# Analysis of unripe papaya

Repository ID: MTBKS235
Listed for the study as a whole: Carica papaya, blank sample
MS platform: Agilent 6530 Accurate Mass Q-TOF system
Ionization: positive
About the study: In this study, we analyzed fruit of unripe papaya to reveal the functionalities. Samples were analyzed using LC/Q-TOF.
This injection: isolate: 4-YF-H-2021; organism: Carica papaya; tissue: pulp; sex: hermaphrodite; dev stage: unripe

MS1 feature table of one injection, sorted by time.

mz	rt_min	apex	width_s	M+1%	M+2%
151.076	2.15	1.3e3	2	-	-
219.096	2.16	3.2e3	6	-	-
415.056	2.16	2.7e3	2	-	-
113.963	2.16	1.7e3	4	-	-
186.970	2.16	1.4e3	6	-	-
484.174	2.16	1.3e3	1	-	-
292.109	2.16	2.6e3	4	-	-
129.054	2.16	2.2e3	3	-	-
131.048	2.16	1.7e3	5	-	-
122.538	2.16	1.6e3	7	-	-
304.080	2.16	1.4e3	3	-	-
263.159	2.17	2.7e3	3	-	-
482.081	2.17	2.2e3	3	-	-
206.101	2.17	2.0e3	5	-	-
254.123	2.17	1.6e3	2	-	-
146.079	2.17	1.5e3	2	-	-
143.025	2.17	3.3e3	12	-	-
207.054	2.17	2.6e3	6	-	-
263.057	2.17	2.4e3	1	-	-
251.042	2.17	1.5e3	3	-	-
234.097	2.17	1.4e3	4	-	-
323.126	2.17	2.2e3	1	-	-
154.048	2.17	1.5e3	5	-	-
486.181	2.17	1.4e3	8	-	-
174.969	2.17	1.3e3	7	-	-
421.146	2.18	2.8e3	3	-	-
268.124	2.18	2.1e3	5	-	-
513.026	2.18	1.9e3	5	-	-
295.251	2.18	1.8e3	2	-	-
168.057	2.18	1.6e3	7	-	-
445.084	2.18	1.9e3	8	-	-
326.125	2.18	1.4e3	4	-	-
398.995	2.18	1.4e3	5	-	-
263.016	2.19	3.2e3	8	-	-
178.107	2.19	2.9e3	5	-	-
129.057	2.19	1.8e3	2	-	-
190.106	2.19	1.4e3	3	-	-
272.114	2.19	1.4e3	2	-	-
317.001	2.19	1.3e3	3	-	-
301.013	2.19	3.7e3	3	-	-
208.038	2.19	1.2e3	2	-	-
189.039	2.19	3.2e3	10	-	-
306.081	2.19	1.6e3	3	-	-
468.130	2.19	1.4e3	2	-	-
265.023	2.20	2.8e3	5	-	-
151.034	2.20	2.2e3	6	-	-
306.076	2.20	2.0e3	1	-	-
181.087	2.20	1.9e3	3	-	-
414.047	2.20	1.7e3	2	-	-
149.952	2.20	1.2e3	6	-	-
184.066	2.20	3.2e3	4	-	-
415.053	2.20	2.1e3	3	-	-
468.136	2.20	1.6e3	2	-	-
117.060	2.20	1.5e3	2	-	-
122.964	2.20	1.3e3	6	-	-
332.963	2.21	2.5e3	6	-	-
513.033	2.21	1.8e3	4	-	-
148.093	2.21	1.6e3	2	-	-
251.047	2.21	1.5e3	2	-	-
238.086	2.21	1.5e3	2	-	-
225.074	2.21	1.4e3	2	-	-
316.993	2.21	1.3e3	4	-	-
291.121	2.21	3.8e3	11	-	-
110.010	2.21	3.7e3	7	-	-
280.996	2.21	3.3e3	5	-	-
265.028	2.21	2.8e3	5	-	-
129.017	2.21	1.3e3	4	-	-
230.101	2.21	1.2e3	7	-	-
122.038	2.22	1.5e3	1	-	-
158.968	2.22	2.9e3	3	-	-
300.126	2.22	1.5e3	2	-	-
128.039	2.23	1.6e3	8	-	-
301.128	2.23	1.3e3	3	-	-
203.046	2.23	3.1e3	1	-	-
233.045	2.24	2.5e3	5	-	-
194.099	2.24	2.2e3	11	-	-
231.131	2.24	1.8e3	2	-	-
181.080	2.24	1.7e3	4	-	-
382.131	2.24	1.7e3	2	-	-
126.050	2.25	1.4e3	5	-	-
117.056	2.25	1.3e3	2	-	-
232.042	2.25	2.0e3	2	-	-
324.130	2.26	2.6e3	5	-	-
517.122	2.26	2.4e3	3	-	-
136.061	2.26	2.1e3	3	-	-
179.051	2.26	1.8e3	4	-	-
335.144	2.26	1.6e3	4	-	-
408.190	2.26	1.6e3	2	-	-
245.118	2.26	1.6e3	6	-	-
533.107	2.26	1.5e3	3	-	-
162.078	2.26	3.2e3	2	-	-
263.259	2.26	1.4e3	3	-	-
205.032	2.27	2.2e3	2	-	-
382.138	2.27	2.1e3	2	-	-
129.017	2.27	1.6e3	3	-	-
211.078	2.27	1.6e3	2	-	-
614.165	2.27	1.4e3	2	-	-
664.174	2.27	1.4e3	2	-	-
452.143	2.27	1.4e3	2	-	-
175.016	2.27	1.3e3	2	-	-
499.114	2.27	1.2e3	4	-	-
307.583	2.27	3.8e3	3	-	-
364.121	2.27	3.2e3	5	-	-
342.137	2.27	2.0e3	2	-	-
350.144	2.27	1.9e3	7	-	-
365.149	2.27	1.8e3	4	-	-
271.083	2.27	1.8e3	2	-	-
300.130	2.27	1.6e3	4	-	-
664.161	2.27	1.6e3	5	-	-
321.157	2.27	1.4e3	3	-	-
937.256	2.27	1.3e3	3	-	-
141.017	2.27	2.7e3	3	-	-
241.078	2.27	2.1e3	5	-	-
254.969	2.27	1.9e3	2	-	-
205.069	2.27	1.8e3	5	-	-
776.205	2.27	1.7e3	2	-	-
155.079	2.27	1.6e3	2	-	-
460.191	2.27	1.4e3	2	-	-
212.117	2.27	1.3e3	2	-	-
233.112	2.28	3.2e3	1	-	-
338.066	2.28	3.2e3	2	-	-
192.063	2.28	3.0e3	2	-	-
277.972	2.28	2.9e3	2	-	-
284.100	2.28	2.8e3	2	-	-
246.129	2.28	2.8e3	2	-	-
141.020	2.28	2.5e3	3	-	-
224.085	2.28	1.8e3	3	-	-
453.170	2.28	1.7e3	4	-	-
428.175	2.28	1.6e3	5	-	-
181.073	2.28	1.5e3	2	-	-
454.153	2.28	1.4e3	3	-	-
343.125	2.28	1.3e3	4	-	-
426.047	2.28	1.3e3	2	-	-
412.156	2.28	1.3e3	4	-	-
148.061	2.28	2.8e3	8	-	-
144.100	2.28	2.5e3	3	-	-
148.094	2.28	2.2e3	4	-	-
160.029	2.28	2.1e3	2	-	-
160.099	2.28	2.0e3	2	-	-
299.136	2.28	1.9e3	3	-	-
325.114	2.28	1.9e3	7	-	-
615.181	2.28	1.7e3	5	59	-
155.082	2.28	1.6e3	4	-	-
381.075	2.28	1.5e3	2	-	-
168.016	2.28	1.5e3	2	-	-
278.573	2.28	1.4e3	3	-	-
112.082	2.28	1.4e3	3	-	-
425.158	2.28	1.3e3	4	-	-
484.143	2.28	1.3e3	5	-	-
480.042	2.28	1.3e3	3	-	-
406.174	2.28	1.2e3	3	-	-
168.060	2.28	1.2e3	2	-	-
321.165	2.28	1.2e3	2	-	-
202.180	2.29	2.9e3	3	-	-
411.167	2.29	2.8e3	5	-	-
247.129	2.29	2.7e3	2	-	-
186.074	2.29	1.9e3	4	-	-
173.093	2.29	1.7e3	2	-	-
283.139	2.29	1.6e3	4	-	-
364.184	2.29	1.3e3	2	-	-
101.059	2.29	1.3e3	3	-	-
359.595	2.29	1.3e3	4	-	-
320.092	2.29	2.9e3	3	-	-
192.068	2.29	2.4e3	2	-	-
388.995	2.29	1.7e3	3	-	-
614.175	2.29	1.5e3	3	-	-
232.539	2.29	1.5e3	2	-	-
319.057	2.29	1.3e3	3	-	-
374.150	2.29	1.2e3	4	-	-
352.164	2.29	3.0e3	2	-	-
172.095	2.29	2.7e3	4	-	-
441.023	2.29	2.0e3	3	-	-
300.122	2.29	1.8e3	5	-	-
115.039	2.29	1.8e3	21	-	-
251.130	2.29	1.6e3	3	-	-
331.064	2.29	1.4e3	4	-	-
152.020	2.30	2.8e3	5	-	-
368.007	2.30	2.8e3	3	-	-
228.147	2.30	1.8e3	5	-	-
424.155	2.30	1.8e3	2	-	-
407.170	2.30	1.2e3	2	-	-
353.038	2.30	2.4e3	9	-	-
247.574	2.30	1.5e3	1	-	-
124.017	2.30	1.3e3	5	-	-
224.551	2.30	1.2e3	4	-	-
123.053	2.31	1.7e3	5	-	-
232.116	2.31	3.3e3	2	-	-
217.121	2.31	1.6e3	3	-	-
324.007	2.31	1.5e3	6	-	-
388.607	2.32	3.6e3	2	-	-
219.096	2.32	2.9e3	2	-	-
131.000	2.32	2.8e3	16	-	-
137.025	2.32	1.3e3	5	-	-
407.161	2.32	1.2e3	2	-	-
277.970	2.32	2.9e3	2	-	-
368.005	2.32	2.8e3	8	-	-
395.163	2.32	2.5e3	4	-	-
217.020	2.32	2.1e3	4	-	-
319.151	2.32	2.2e3	6	-	-
160.034	2.32	2.0e3	2	-	-
